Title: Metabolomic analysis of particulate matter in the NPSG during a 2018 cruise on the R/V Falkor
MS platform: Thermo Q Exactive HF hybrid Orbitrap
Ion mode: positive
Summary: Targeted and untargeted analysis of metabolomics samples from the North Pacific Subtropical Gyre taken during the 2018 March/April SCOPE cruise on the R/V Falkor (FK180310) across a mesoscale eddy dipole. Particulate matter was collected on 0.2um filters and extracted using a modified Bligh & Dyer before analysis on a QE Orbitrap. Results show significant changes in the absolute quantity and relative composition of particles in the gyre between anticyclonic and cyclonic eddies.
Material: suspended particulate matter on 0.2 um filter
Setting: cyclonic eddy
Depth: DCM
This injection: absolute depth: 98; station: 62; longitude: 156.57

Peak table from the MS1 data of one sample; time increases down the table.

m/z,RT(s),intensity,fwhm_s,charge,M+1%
138.055,642,3.9e4,20,-,-
137.133,642,3.4e4,15,-,-
163.033,643,4.3e4,19,-,-
182.024,643,3.5e4,17,-,-
278.212,643,3.3e4,15,-,-
159.077,644,1.9e5,16,-,-
111.044,644,1.6e5,201,-,-
152.082,644,4.4e4,27,-,-
330.191,644,3.9e4,8,-,-
176.103,645,2.5e5,15,-,-
73.532,645,4.6e4,44,-,-
256.264,645,3.9e4,14,-,-
62.982,645,3.3e4,8,-,-
221.023,646,3.7e4,12,-,-
245.139,647,6.4e4,354,-,-
113.071,647,5.9e4,81,-,-
184.105,647,5.2e4,190,-,-
277.199,647,4.7e4,7,-,-
313.144,647,4.1e4,22,-,-
83.086,647,3.8e4,4,-,-
240.142,647,3.5e4,7,-,-
142.052,648,2.4e5,191,-,-
166.086,648,8.3e4,307,-,-
231.123,648,5.8e4,200,-,-
304.212,648,5.2e4,189,-,-
404.228,648,4.6e4,6,-,-
107.050,648,4.0e4,24,-,-
299.185,648,3.4e4,17,-,-
139.112,649,1.7e5,476,-,-
93.070,649,1.4e5,444,-,-
229.144,649,1.2e5,205,-,-
259.031,649,9.6e4,10,-,-
94.066,649,7.1e4,380,-,-
283.116,649,4.4e4,31,-,-
97.040,649,4.2e4,8,-,-
327.142,649,3.5e4,7,-,-
341.104,650,7.3e4,135,-,-
138.100,650,4.1e4,8,-,-
317.160,650,3.7e4,12,-,-
110.069,650,3.6e4,44,-,-
71.050,650,3.6e4,7,-,-
93.041,651,3.7e4,7,-,-
398.041,652,6.7e4,17,-,-
192.102,652,4.7e4,62,-,-
232.004,652,4.1e4,8,-,-
272.186,652,3.9e4,7,-,-
182.045,653,1.9e5,90,-,-
211.057,653,1.7e5,12,-,-
83.050,653,6.1e4,202,-,-
85.029,653,6.1e4,49,-,-
171.077,653,6.1e4,13,-,-
291.029,653,6.0e4,23,-,-
197.117,654,1.7e5,492,-,-
252.083,654,1.2e5,14,-,-
399.145,654,1.2e5,12,-,-
336.096,654,1.1e5,17,-,-
137.060,654,7.1e4,305,-,-
308.116,654,6.7e4,8,-,-
261.133,654,6.2e4,193,-,-
292.063,654,5.7e4,17,-,-
102.128,654,5.5e4,60,-,-
227.034,654,5.5e4,14,-,-
108.081,654,5.1e4,177,-,-
229.067,654,4.9e4,10,-,-
161.133,654,4.7e4,38,-,-
192.024,654,4.6e4,9,-,-
376.197,654,4.4e4,30,-,-
438.270,654,4.3e4,12,-,-
331.175,654,4.0e4,17,-,-
172.116,654,4.0e4,65,-,-
267.122,654,3.9e4,27,-,-
448.255,654,3.6e4,9,-,-
237.112,654,3.4e4,12,-,-
83.086,655,4.4e4,135,-,-
233.039,656,1.3e5,14,-,-
165.051,656,6.8e4,115,-,-
287.149,656,5.1e4,340,-,-
88.076,657,2.9e5,194,-,-
141.091,657,2.6e5,477,-,-
169.050,657,1.3e5,196,-,-
194.085,657,1.2e5,416,-,-
376.143,657,1.0e5,13,-,-
234.077,657,9.0e4,24,-,-
237.149,657,8.4e4,304,-,-
135.117,657,8.3e4,346,-,-
365.106,657,7.4e4,17,-,-
163.112,657,7.1e4,366,-,-
209.154,657,6.0e4,208,-,-
177.091,657,5.6e4,311,-,-
218.150,657,5.2e4,15,-,-
259.118,657,5.0e4,184,-,-
284.295,657,4.0e4,6,-,-
220.154,657,3.7e4,16,-,-
84.012,658,1.3e5,190,-,-
83.015,658,1.0e5,189,-,-
119.069,658,5.1e4,202,-,-
85.077,658,4.2e4,36,-,-
295.191,658,4.2e4,19,-,-
226.144,658,3.2e4,9,-,-
99.081,658,1.3e5,449,-,-
95.050,658,1.0e5,477,-,-
259.154,658,4.0e4,4,-,-
404.228,659,4.6e4,9,-,-
183.034,659,4.4e4,6,-,-
434.239,659,3.8e4,18,-,-
161.014,659,3.3e4,10,-,-
418.160,661,1.4e5,12,-,-
371.187,661,1.4e5,11,-,-
195.102,661,1.0e5,397,-,-
151.148,661,7.3e4,202,-,-
144.066,661,5.9e4,13,-,-
113.096,661,5.9e4,306,-,-
227.092,661,4.9e4,5,-,-
122.105,661,4.3e4,24,-,-
277.199,661,4.0e4,18,-,-
88.051,661,4.0e4,46,-,-
360.150,661,3.9e4,7,-,-
159.117,661,3.8e4,13,-,-
136.022,661,3.7e4,7,-,-
171.102,662,2.5e5,477,-,-
127.076,662,2.2e5,478,-,-
125.096,662,2.2e5,475,-,-
98.061,662,6.9e4,332,-,-
417.126,662,4.9e4,6,-,-
159.065,662,4.8e4,26,-,-
357.191,662,4.6e4,46,-,-
140.079,662,4.1e4,11,-,-
162.076,663,1.4e5,15,-,-
175.083,665,1.4e5,13,-,-
85.065,665,6.3e4,200,-,-
152.047,665,3.5e4,11,-,-
207.138,666,4.5e4,177,-,-
219.023,666,4.3e4,6,-,-
285.133,667,5.6e4,192,-,-
222.149,667,4.1e4,17,-,-
450.270,667,4.1e4,30,-,-
147.080,667,4.1e4,12,-,-
244.118,668,3.9e4,52,-,-
102.022,669,9.6e4,189,-,-
140.004,669,8.6e4,184,-,-
118.035,669,7.0e4,190,-,-
197.041,669,5.1e4,10,-,-
141.001,669,4.6e4,143,-,-
237.112,669,3.7e4,5,-,-
243.159,669,3.7e4,16,-,-
284.295,669,3.6e4,8,-,-
260.186,669,3.4e4,8,-,-
185.117,670,1.1e5,491,-,-
197.154,670,8.1e4,346,-,-
264.181,670,4.9e4,188,-,-
422.239,670,4.7e4,17,-,-
106.066,670,4.0e4,11,-,-
184.181,670,3.6e4,10,-,-
110.105,670,3.5e4,22,-,-
267.122,670,3.5e4,6,-,-
124.084,670,1.5e5,419,-,-
156.102,670,7.2e4,237,-,-
299.149,670,6.5e4,305,-,-
179.143,670,5.9e4,203,-,-
199.181,670,4.0e4,19,-,-
139.087,670,3.7e4,16,-,-
226.108,671,4.7e4,111,-,-
327.142,671,3.8e4,7,-,-
330.191,671,3.8e4,19,-,-
197.081,671,3.6e4,11,-,-
220.154,671,3.4e4,5,-,-
274.201,672,4.6e4,60,-,-
183.034,672,4.3e4,7,-,-
167.047,672,3.3e4,11,-,-
269.035,673,2.2e5,188,-,-
272.186,673,4.3e4,46,-,-
87.056,673,4.2e4,14,-,-
331.175,673,3.7e4,18,-,-
89.108,673,3.6e4,27,-,-
158.015,674,7.5e4,143,-,-
199.042,675,1.3e5,184,-,-
404.228,675,3.9e4,18,-,-
318.228,675,3.9e4,10,-,-
295.190,675,3.8e4,29,-,-
147.080,676,4.3e4,23,-,-
198.997,676,3.4e4,10,-,-
125.045,677,8.4e4,190,-,-
158.154,677,7.5e4,490,-,-
93.041,677,3.9e4,41,-,-
159.117,677,3.9e4,49,-,-
123.117,678,1.7e5,498,-,-
294.191,678,7.8e4,187,-,-
232.191,678,4.4e4,157,-,-
111.040,678,4.3e4,14,-,-
299.185,678,3.7e4,11,-,-
249.185,678,3.4e4,6,-,-
262.129,678,3.4e4,18,-,-
183.029,679,1.6e5,185,-,-
241.154,679,6.2e4,208,-,-
225.149,679,6.1e4,231,-,-
196.097,679,4.6e4,256,-,-
227.091,679,4.4e4,69,-,-
348.238,679,4.3e4,50,-,-
176.067,679,4.2e4,6,-,-
129.055,679,3.7e4,19,-,-
143.049,680,2.9e5,191,-,-
184.170,680,8.6e4,218,-,-
226.144,680,3.8e4,7,-,-
183.113,680,3.7e4,39,-,-
177.055,680,3.3e4,6,-,-
214.108,680,3.1e4,7,-,-
255.123,681,9.9e4,166,-,-
114.055,681,3.9e4,13,-,-
168.029,681,3.4e4,6,-,-
183.034,681,3.1e4,6,-,-
104.107,682,5.7e4,45,-,-
112.040,682,3.3e4,10,-,-
344.207,682,3.1e4,6,-,-
136.076,684,4.7e4,38,-,-
205.122,684,3.3e4,8,-,-
197.081,684,3.3e4,6,-,-
236.113,685,5.4e4,20,-,-
116.118,685,3.7e4,24,-,-
265.143,685,3.1e4,14,-,-
272.970,686,1.4e5,186,-,-
112.051,686,6.9e4,133,-,-
185.154,686,4.8e4,71,-,-
85.077,686,3.9e4,13,-,-
357.191,686,3.7e4,11,-,-
145.086,686,3.6e4,10,-,-
222.149,686,3.3e4,6,-,-
152.047,687,4.2e4,16,-,-
199.181,687,3.1e4,10,-,-
278.212,688,3.5e4,15,-,-
137.133,689,4.2e4,80,-,-
227.082,691,1.1e5,14,-,-
107.050,691,3.7e4,20,-,-
273.170,691,3.6e4,11,-,-
237.112,691,3.4e4,29,-,-
226.047,692,6.8e4,19,-,-
149.060,692,4.8e4,128,-,-
267.061,692,4.7e4,8,-,-
240.123,693,3.3e4,11,-,-
187.144,694,9.4e4,19,-,-
223.056,694,4.8e4,12,-,-
102.128,694,4.8e4,126,-,-
267.122,694,4.3e4,16,-,-
139.087,694,3.3e4,6,-,-
313.143,695,4.6e4,46,-,-
357.191,695,4.2e4,54,-,-
142.123,696,3.9e4,36,-,-
138.055,696,3.9e4,53,-,-
147.984,697,4.3e4,47,-,-
192.102,697,4.2e4,28,-,-
117.103,697,4.0e4,6,-,-
244.191,697,3.9e4,81,-,-
122.547,697,3.5e4,13,-,-
243.159,697,3.4e4,21,-,-
149.096,698,8.8e4,211,-,-
360.238,698,5.2e4,124,-,-
299.185,698,3.4e4,8,-,-
138.099,699,4.3e4,6,-,-
260.186,699,3.6e4,36,-,-
127.025,701,5.1e4,12,-,-
303.178,701,5.1e4,25,-,-
329.196,701,3.5e4,34,-,-
173.031,702,1.4e5,12,-,-
277.199,702,4.1e4,75,-,-
87.056,702,3.7e4,11,-,-
330.191,702,3.7e4,22,-,-
232.140,703,6.4e4,18,-,-
376.197,703,4.4e4,79,-,-
101.071,703,3.7e4,37,-,-
143.011,703,3.4e4,9,-,-
93.041,703,3.2e4,6,-,-
221.117,704,4.4e4,77,-,-
183.113,704,3.5e4,8,-,-
71.050,704,3.4e4,6,-,-
299.185,705,3.7e4,13,-,-
152.082,705,3.4e4,18,-,-
228.160,706,4.1e4,179,-,-
212.136,706,3.5e4,15,-,-
176.092,706,3.4e4,16,-,-
226.144,706,3.2e4,8,-,-
239.022,707,1.3e5,116,-,-
313.000,707,1.0e5,184,-,-
153.127,707,5.4e4,219,-,-
153.102,707,3.7e4,11,-,-
422.239,707,3.6e4,17,-,-
147.081,707,3.4e4,11,-,-
199.181,708,3.2e4,8,-,-
111.067,709,3.1e4,8,-,-
336.326,710,4.4e4,15,-,-
404.228,710,3.3e4,23,-,-
85.029,710,3.2e4,31,-,-
422.275,710,3.1e4,23,-,-
341.196,711,6.6e4,286,-,-
313.143,711,4.5e4,73,-,-
279.159,711,4.2e4,103,-,-
331.175,711,4.0e4,25,-,-
87.056,711,3.8e4,26,-,-
184.097,711,3.4e4,9,-,-
96.081,712,8.6e4,600,-,-
207.102,712,5.3e4,378,-,-
390.249,712,4.6e4,86,-,-
136.022,712,4.4e4,93,-,-
438.270,712,4.2e4,36,-,-
130.967,712,4.1e4,6,-,-
220.920,712,3.4e4,7,-,-
165.071,713,1.5e5,191,-,-
239.985,713,6.6e4,80,-,-
269.011,713,6.5e4,183,-,-
214.144,713,4.5e4,111,-,-
198.149,713,4.4e4,126,-,-
222.149,713,3.9e4,33,-,-
274.201,713,3.8e4,68,-,-
278.212,713,3.2e4,11,-,-
161.133,714,4.0e4,33,-,-
220.154,714,3.8e4,25,-,-
314.998,714,3.5e4,10,-,-
172.116,714,3.5e4,9,-,-
199.133,715,5.6e4,384,-,-
348.238,715,3.9e4,47,-,-
143.011,715,3.3e4,6,-,-
123.007,716,5.1e4,128,-,-
330.191,716,3.7e4,6,-,-
117.103,716,3.6e4,8,-,-
289.164,717,3.7e4,60,-,-
227.018,718,3.5e4,25,-,-
179.997,718,3.5e4,47,-,-
183.113,718,3.3e4,28,-,-
404.228,718,3.3e4,6,-,-
163.033,719,6.0e4,111,-,-
244.935,719,4.1e4,59,-,-
193.086,719,3.6e4,11,-,-
105.954,719,3.4e4,8,-,-
197.081,719,3.2e4,11,-,-
140.021,720,6.4e4,189,-,-
124.004,720,5.8e4,136,-,-
348.070,720,3.9e4,7,-,-
272.186,720,3.6e4,11,-,-
200.042,720,3.3e4,22,-,-
432.259,720,3.2e4,12,-,-
93.041,721,3.2e4,6,-,-
228.232,724,3.9e4,10,-,-
329.158,724,3.3e4,10,-,-
120.973,726,1.2e5,104,-,-
98.097,726,4.6e4,169,-,-
159.117,726,3.5e4,15,-,-
225.123,726,3.2e4,8,-,-
285.030,727,8.6e4,77,-,-
100.113,727,7.6e4,171,-,-
221.023,727,6.1e4,101,-,-
368.228,727,5.2e4,79,-,-
110.069,727,4.2e4,19,-,-
140.107,727,3.5e4,9,-,-
205.122,727,3.3e4,9,-,-
271.190,727,3.2e4,22,-,-
448.254,727,3.2e4,12,-,-
101.071,727,3.1e4,11,-,-
167.047,728,4.5e4,81,-,-
299.185,728,3.5e4,33,-,-
172.116,728,3.3e4,17,-,-
236.953,730,5.2e4,98,-,-
138.055,730,3.8e4,43,-,-
284.295,730,3.5e4,16,-,-
259.154,730,3.4e4,8,-,-
318.228,730,3.3e4,9,-,-
225.021,732,1.2e5,185,-,-
192.102,732,3.8e4,32,-,-
338.181,732,3.6e4,9,-,-
138.100,732,3.3e4,6,-,-
145.086,732,3.3e4,12,-,-
219.989,733,7.5e4,104,-,-
96.958,733,5.1e4,122,-,-
73.532,733,4.0e4,48,-,-
89.108,733,3.2e4,7,-,-
184.181,734,4.1e4,73,-,-
220.920,734,3.7e4,43,-,-
161.133,734,3.5e4,45,-,-
273.170,734,3.4e4,26,-,-
143.011,734,3.2e4,10,-,-
373.093,736,9.0e4,70,-,-
142.054,736,7.9e4,189,-,-
240.022,736,6.4e4,109,-,-
96.045,736,4.5e4,447,-,-
310.186,737,4.5e4,83,-,-
318.155,737,3.8e4,17,-,-
225.123,737,3.6e4,12,-,-
153.102,737,3.3e4,18,-,-
260.186,737,3.2e4,9,-,-
93.041,737,3.1e4,6,-,-
357.099,738,1.2e5,81,-,-
434.239,738,3.7e4,90,-,-
186.160,738,3.4e4,14,-,-
140.079,738,3.3e4,14,-,-
166.046,739,3.0e5,191,-,-
197.009,739,2.0e5,160,-,-
151.035,739,1.2e5,163,-,-
128.954,739,1.1e5,95,-,-
126.066,739,1.1e5,193,-,-
140.082,739,7.2e4,82,-,-
109.076,739,6.3e4,193,-,-
182.024,739,5.0e4,61,-,-
128.082,739,4.7e4,6,-,-
